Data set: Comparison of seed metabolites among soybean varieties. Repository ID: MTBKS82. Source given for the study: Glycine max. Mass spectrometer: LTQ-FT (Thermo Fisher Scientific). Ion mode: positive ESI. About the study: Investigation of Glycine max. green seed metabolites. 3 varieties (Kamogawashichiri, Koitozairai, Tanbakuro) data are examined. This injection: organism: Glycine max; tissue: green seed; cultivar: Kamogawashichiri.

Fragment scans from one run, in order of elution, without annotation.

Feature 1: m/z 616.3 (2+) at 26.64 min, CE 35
275.1:904 275.8:411 284.1:957 293.0:375 309.0:468 365.0:743 372.1:2093 373.6:351 380.9:1160 387.0:500 441.2:447 446.9:434 452.9:1645 454.0:1117 462.1:9999 467.2:384 487.3:525 535.0:3647 543.0:5175 585.0:1215 729.1:359 747.1:2298 748.0:414 760.8:904 779.3:515 923.1:4780 924.1:370 925.2:558

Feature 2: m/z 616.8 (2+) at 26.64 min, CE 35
275.4:937 284.2:1362 365.1:364 365.9:442 372.1:1974 372.7:348 380.9:398 423.1:352 447.2:773 453.2:2140 454.0:643 454.6:410 462.2:9999 463.2:422 487.4:500 535.0:3486 535.7:1196 543.2:6030 567.1:413 585.0:579 598.7:466 729.3:338 747.1:1649 748.2:556 760.9:610 923.1:2839 924.0:1255 925.0:334

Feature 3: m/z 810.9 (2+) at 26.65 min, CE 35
666.0:1570 680.1:5317 681.1:1398 722.7:1632 727.7:788 736.7:9999 737.6:2073 788.1:1271 788.9:340 792.9:453 793.8:529 994.4:432 995.4:374 1065.6:749 1066.5:622 1164.6:1871 1165.6:942 1166.6:442 1221.6:835 1222.6:602

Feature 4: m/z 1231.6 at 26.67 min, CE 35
363.4:479 365.5:958 405.4:3220 423.4:8525 533.3:480 549.3:956 567.0:3825 581.4:9999 584.5:1302 585.2:416 599.1:3589 617.2:4848 725.1:5624 729.1:414 730.8:629 742.7:1324 743.3:1362 746.9:1091 747.6:374 760.3:713 760.9:4104 761.8:589 779.1:2263 923.0:8412 975.7:395 1051.6:379 1068.9:410 1085.2:9950

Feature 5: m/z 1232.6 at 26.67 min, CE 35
405.5:2198 423.4:4453 424.5:667 441.3:976 566.7:1720 568.1:537 581.3:5693 582.4:975 585.1:1658 599.3:2439 600.3:551 617.2:2912 618.2:793 725.1:3545 726.0:1130 731.1:641 742.8:2954 743.8:848 747.1:1078 760.0:555 760.9:3877 762.0:781 779.3:661 923.0:6152 924.2:2064 1068.9:744 1085.2:9999 1086.3:2837

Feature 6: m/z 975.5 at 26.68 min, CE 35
351.3:347 403.4:318 421.4:3266 439.3:5366 440.2:325 457.3:6357 458.5:547 475.0:437 501.1:457 579.3:844 597.3:3156 615.3:9999 616.4:611 633.1:3811 634.2:347 651.2:655 812.6:308 813.2:1869

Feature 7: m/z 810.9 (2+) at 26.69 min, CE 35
308.3:309 665.9:987 666.6:872 680.1:6376 681.1:1210 722.5:947 723.2:883 727.7:633 736.6:9999 737.6:2214 788.2:2020 789.1:407 793.2:834 794.1:593 994.5:413 995.5:327 1065.5:846 1066.5:459 1164.6:2213 1165.5:1092 1166.6:399 1221.6:709 1222.5:710 1223.6:329

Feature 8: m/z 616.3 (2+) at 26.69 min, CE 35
275.2:1658 284.3:2351 308.9:911 365.2:1131 368.3:925 372.0:1168 381.0:793 453.0:2480 453.9:1284 462.3:9999 467.2:3740 468.4:846 469.4:2290 487.3:2235 488.3:1028 501.3:814 535.1:3120 543.2:7211 585.0:989 597.5:895 598.4:1083 599.3:829 747.1:1852 748.1:1346 761.0:1289 923.0:5151 923.6:2173 924.2:1247

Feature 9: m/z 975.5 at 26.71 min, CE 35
351.3:312 365.1:311 381.4:520 399.2:327 403.4:357 421.4:2297 439.3:4218 440.4:681 457.4:6611 474.6:453 579.5:1003 597.3:1918 598.2:559 615.3:9999 616.4:795 633.0:2895 651.2:1119 812.6:394 813.2:1701

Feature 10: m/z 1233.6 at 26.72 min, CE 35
405.5:5502 421.4:2832 423.4:7382 424.2:2318 439.3:3142 441.3:2186 457.5:4238 567.1:4553 581.3:4863 582.4:2842 584.9:1850 597.2:3449 599.3:2807 615.5:3359 616.8:3462 724.9:3413 726.1:2995 731.1:1527 743.0:3967 760.4:5063 761.1:3845 762.1:1700 812.9:1651 923.1:9999 924.2:6015 1085.1:9442 1085.7:6030 1152.1:1974

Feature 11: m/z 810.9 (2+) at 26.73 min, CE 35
308.3:344 665.8:752 666.6:954 679.9:2971 680.6:3278 681.6:371 722.7:1564 723.7:323 727.7:491 728.6:327 736.6:9999 737.6:1808 788.2:1993 789.2:385 792.9:533 793.7:625 994.5:450 1065.5:950 1066.6:369 1164.6:1874 1165.5:1091 1166.6:342 1221.6:679 1222.5:512

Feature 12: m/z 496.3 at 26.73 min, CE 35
184.1:4484 478.4:9999 479.4:2433

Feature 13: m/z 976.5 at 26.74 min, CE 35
321.0:413 351.1:305 409.5:301 421.4:3347 422.5:1148 439.3:5878 440.3:1159 457.3:5673 458.4:1600 474.6:393 500.8:468 579.2:897 597.3:3637 598.4:1100 615.3:9999 616.3:3767 633.0:5556 634.2:1377 650.9:773 652.0:314 795.1:316 813.1:2605 814.0:597

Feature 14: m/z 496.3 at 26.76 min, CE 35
184.1:4711 478.4:9999 479.4:2309

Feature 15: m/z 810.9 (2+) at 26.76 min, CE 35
308.2:439 666.1:1876 679.8:3779 680.5:2981 722.6:1390 723.5:654 727.7:749 736.6:9999 737.6:2890 788.2:1627 789.0:449 793.5:786 994.5:401 1065.5:1576 1066.5:508 1164.6:2324 1165.7:1133 1166.7:338 1221.6:1011 1222.6:524

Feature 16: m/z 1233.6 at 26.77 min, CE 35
419.2:1361 421.3:5385 422.9:2722 423.7:5795 439.4:5678 457.3:1795 567.2:3073 581.4:7040 582.3:2710 597.6:2208 599.2:3154 615.4:2563 617.1:2322 725.2:5776 726.3:3830 742.8:2654 743.7:2795 761.3:2705 813.5:1565 906.9:1573 907.9:2231 923.3:9579 924.4:1625 945.1:1976 1085.2:9999 1086.4:2917 1102.9:2052 1150.9:1743

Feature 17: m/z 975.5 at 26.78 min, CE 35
320.9:857 421.4:3032 429.3:632 439.4:8002 440.3:680 455.2:557 457.2:9999 458.4:874 461.7:716 475.3:740 500.9:1240 579.5:612 580.5:651 597.3:5961 598.5:2575 612.7:1069 613.4:2842 614.8:4765 615.4:9721 616.4:2138 631.2:1116 632.9:7446 651.2:770 812.4:1532 813.6:1169 827.4:1192 918.6:859 948.7:1427

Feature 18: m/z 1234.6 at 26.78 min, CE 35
421.3:3213 424.5:2715 439.5:5488 440.5:1897 457.3:9252 561.4:2127 580.7:2993 581.3:3191 583.0:1975 597.3:3195 599.3:1758 600.9:2093 615.3:9999 616.3:3525 618.4:1999 632.9:5117 651.1:1888 743.7:1886 765.1:3032 813.2:8202 877.3:1996 894.5:2966 923.3:1830 1027.0:1959 1069.7:2252 1084.6:2468 1086.4:6235 1144.0:2590

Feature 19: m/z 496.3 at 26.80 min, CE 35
184.1:4338 478.4:9999 479.4:2922

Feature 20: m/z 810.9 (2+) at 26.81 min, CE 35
308.3:351 666.1:1631 667.1:385 680.1:4934 681.1:1699 722.6:1598 723.7:319 727.7:442 736.6:9999 737.5:2732 788.2:1640 789.1:330 792.9:386 793.7:1030 994.5:368 1065.5:959 1066.5:436 1164.5:1869 1165.5:1322 1166.6:349 1221.5:840 1222.5:570

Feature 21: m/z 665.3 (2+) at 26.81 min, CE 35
246.9:2287 414.1:1672 419.2:628 469.1:1114 487.2:912 496.3:805 501.8:2210 511.1:1709 562.8:1155 563.4:832 581.3:1272 583.5:784 592.0:5698 599.2:1293 739.2:786 756.7:697 774.5:609 775.3:882 827.0:743 836.7:679 845.2:5107 846.4:756 937.1:9999 938.1:1356 1021.1:2893 1022.2:642 1082.9:6616 1084.0:1284

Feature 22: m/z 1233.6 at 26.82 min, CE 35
365.2:3117 421.4:2986 439.3:5410 450.2:2213 457.1:5288 511.1:1817 561.6:1789 572.2:2314 579.5:2636 581.1:5551 582.3:2683 585.3:1743 597.4:6928 598.1:2402 599.2:7939 615.4:9999 617.3:2197 725.1:2973 731.0:4023 743.9:3178 760.7:3984 813.0:6523 877.2:3176 907.6:1877 945.3:6723 1085.2:6157 1086.3:2209 1102.5:3115

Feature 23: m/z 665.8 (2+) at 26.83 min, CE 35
246.9:2915 255.2:767 309.0:1200 406.1:1302 414.3:1208 419.4:785 469.2:1131 496.6:2431 501.7:1114 511.2:1958 563.2:1849 564.3:831 577.1:1225 581.0:1529 583.7:1102 592.3:9745 599.2:1305 757.1:973 775.1:1288 845.1:6576 845.8:1282 937.0:9999 938.2:4243 1021.1:8754 1022.3:2096 1023.2:875 1083.0:9789 1083.9:3361

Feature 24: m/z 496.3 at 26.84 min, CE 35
184.1:4419 478.4:9999 479.4:2207

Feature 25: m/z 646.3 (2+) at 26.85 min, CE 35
183.4:363 211.2:824 271.0:1125 330.8:1752 381.1:562 396.4:395 433.4:400 535.4:485 546.7:648 556.2:467 587.0:481 595.9:390 626.8:371 829.2:9999 830.1:359 961.3:5829

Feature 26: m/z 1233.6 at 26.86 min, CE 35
365.2:560 381.5:1103 421.5:1261 423.6:1293 424.4:700 457.4:1870 487.5:1064 549.8:650 567.0:1658 572.3:1739 579.3:926 588.9:1340 597.4:660 598.1:723 601.1:648 615.3:9999 633.8:635 724.9:1405 729.4:610 813.4:2062 893.4:737 894.7:1289 915.6:837 923.3:776 945.2:1236 983.4:674 1085.2:1745 1151.6:942

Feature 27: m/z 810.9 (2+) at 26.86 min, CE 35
308.2:334 665.9:1043 666.6:643 680.1:6015 681.1:1208 722.4:835 723.1:1092 727.6:588 736.6:9999 737.6:1824 788.2:1570 793.4:805 994.5:442 1065.5:771 1066.6:458 1164.5:1553 1165.6:1139 1166.6:362 1221.6:848 1222.7:558 1223.7:308

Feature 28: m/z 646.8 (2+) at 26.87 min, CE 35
211.1:1000 270.6:744 330.5:516 331.2:1118 829.1:9999 830.2:1514 961.2:4331 962.2:873

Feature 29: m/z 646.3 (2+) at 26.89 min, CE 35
209.4:375 210.7:421 270.4:654 322.2:344 330.5:702 331.2:1816 549.7:341 626.2:665 829.2:9999 961.2:5043 962.3:395

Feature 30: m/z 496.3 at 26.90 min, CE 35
184.1:4201 478.4:9999 479.4:2695

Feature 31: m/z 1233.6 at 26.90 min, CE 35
393.1:2563 409.1:3098 421.4:1460 439.6:3610 440.6:2041 449.6:2405 456.9:2387 579.7:980 597.6:1042 615.3:8144 632.7:1993 634.2:1634 667.4:1512 711.4:1626 725.4:1935 764.8:5292 795.3:981 877.2:1283 923.0:1542 945.0:9999 1021.3:1045 1026.4:1200 1053.1:2549 1070.6:1733 1112.3:3730 1151.6:4499 1152.4:947 1177.6:2140

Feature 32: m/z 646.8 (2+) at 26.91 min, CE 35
271.1:467 331.0:1603 445.0:325 635.1:333 667.1:313 829.2:9999 830.4:1705 961.1:4052 962.2:1019

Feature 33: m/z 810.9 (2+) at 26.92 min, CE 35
308.3:367 666.1:2137 667.1:440 680.1:6396 681.2:974 722.5:805 723.1:928 727.7:378 728.6:325 736.6:9999 737.7:2032 788.1:1929 789.0:610 793.6:652 994.5:522 1065.6:1241 1066.6:498 1164.6:2472 1165.6:1112 1166.5:454 1221.6:908 1222.7:736

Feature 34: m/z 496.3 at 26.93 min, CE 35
184.1:4377 478.4:9999 479.5:2082

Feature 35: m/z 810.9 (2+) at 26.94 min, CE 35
308.3:371 666.1:1831 680.1:5737 681.1:921 722.7:1409 723.6:339 727.9:422 736.7:9999 737.6:1745 788.1:1583 793.2:524 793.9:441 994.5:387 995.6:384 1065.6:692 1066.5:550 1164.6:1424 1165.6:974 1166.6:373 1221.6:890 1222.7:617

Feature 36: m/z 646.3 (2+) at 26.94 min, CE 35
195.0:596 270.8:1171 331.1:2163 398.3:810 414.4:321 419.2:567 420.4:397 436.1:362 455.2:622 470.3:538 489.6:351 494.4:433 535.8:327 564.6:1073 586.6:425 626.7:1434 629.3:517 736.3:850 829.2:9999 830.2:413 961.1:3781

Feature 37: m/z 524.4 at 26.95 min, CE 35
184.1:7289 185.1:568 504.4:1925 506.3:9999 507.5:2040

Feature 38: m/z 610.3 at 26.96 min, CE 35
174.2:300 195.1:1557 236.2:861 365.2:1161 366.2:367 368.3:1177 397.2:9999 398.3:2361 434.2:322 436.4:1174 448.3:9237 449.3:2566 450.3:371 577.3:2003 578.4:825

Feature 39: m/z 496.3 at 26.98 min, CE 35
184.1:3750 478.4:9999 479.4:2622

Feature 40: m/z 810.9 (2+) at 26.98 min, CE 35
308.3:414 439.4:393 666.1:2505 680.1:9174 681.1:1874 722.4:1435 723.1:1199 723.9:342 728.1:542 736.4:9999 737.1:9525 738.0:559 787.9:1238 788.7:1442 793.3:1109 794.1:475 994.6:709 995.6:330 1065.5:1400 1066.5:739 1164.6:2998 1165.6:1919 1166.7:633 1221.6:1533 1222.7:768

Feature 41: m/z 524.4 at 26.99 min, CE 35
184.1:9237 185.1:409 504.4:2325 505.6:1495 506.5:9999 507.5:2749

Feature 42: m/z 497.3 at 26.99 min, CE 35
184.2:4072 478.4:9999 479.4:2531 480.5:330

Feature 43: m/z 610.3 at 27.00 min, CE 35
195.1:1827 224.2:405 236.1:857 365.2:1367 366.4:569 368.3:926 395.4:366 397.2:9999 398.3:2355 399.3:315 434.3:407 436.2:1266 437.3:368 448.2:9438 449.2:2379 450.3:381 577.3:2221 578.3:873

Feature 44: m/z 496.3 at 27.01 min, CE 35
184.1:4336 478.4:9999 479.4:2325

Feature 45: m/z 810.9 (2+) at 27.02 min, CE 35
439.3:320 666.0:1907 680.1:6327 681.1:1167 722.6:2253 723.5:479 728.1:826 736.6:9999 737.5:2127 788.1:2032 792.8:307 793.6:854 994.5:504 1065.6:909 1066.5:554 1164.6:2024 1165.6:1470 1166.7:557 1221.7:796 1222.5:680 1223.6:317

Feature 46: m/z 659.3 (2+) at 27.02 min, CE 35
309.1:396 323.0:303 399.0:926 399.7:300 408.1:1777 408.8:460 416.8:676 423.3:371 453.3:335 462.0:1250 487.2:457 496.1:3481 505.1:823 535.1:315 549.2:870 578.0:715 584.8:495 586.2:9999 725.3:366 747.1:418 815.0:1277 816.0:367 833.1:3076 834.2:446 923.1:1073 1009.1:2507 1010.3:586 1068.9:337

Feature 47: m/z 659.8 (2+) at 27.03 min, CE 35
231.1:368 399.2:1193 408.1:1697 462.0:489 462.7:578 472.1:533 487.3:365 490.0:646 496.3:3388 505.1:858 549.1:667 567.2:434 568.3:343 578.0:542 586.0:9999 586.7:3159 587.4:415 747.2:626 815.2:745 833.1:2597 834.0:740 923.3:1189 1009.1:2488 1010.2:578 1069.0:351

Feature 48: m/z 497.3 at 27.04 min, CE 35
184.1:4328 185.1:307 478.4:9999 479.4:2800 480.4:448

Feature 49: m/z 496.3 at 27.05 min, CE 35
184.1:4218 478.4:9999 479.5:2510

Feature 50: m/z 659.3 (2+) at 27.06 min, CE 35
231.1:724 372.4:490 399.1:832 408.1:2010 416.9:575 423.5:515 463.1:391 489.1:495 496.0:4526 496.8:640 504.8:872 505.4:526 549.4:863 551.3:400 567.2:961 568.2:541 577.3:493 578.1:724 585.1:610 586.1:9999 747.1:1202 815.2:680 833.2:4130 834.4:512 923.1:1623 991.3:482 1009.1:3945 1010.0:554

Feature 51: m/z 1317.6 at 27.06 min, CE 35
423.3:654 441.1:802 566.5:3054 581.4:1753 584.8:1496 587.0:512 597.6:448 598.9:414 617.2:3361 725.1:893 743.0:1417 760.9:674 797.5:541 815.3:1888 833.1:3933 892.7:471 937.4:1160 972.4:627 990.0:470 991.2:1523 1007.5:633 1008.9:9999 1009.6:1022 1136.9:484 1140.7:824 1154.8:1786 1171.2:9906
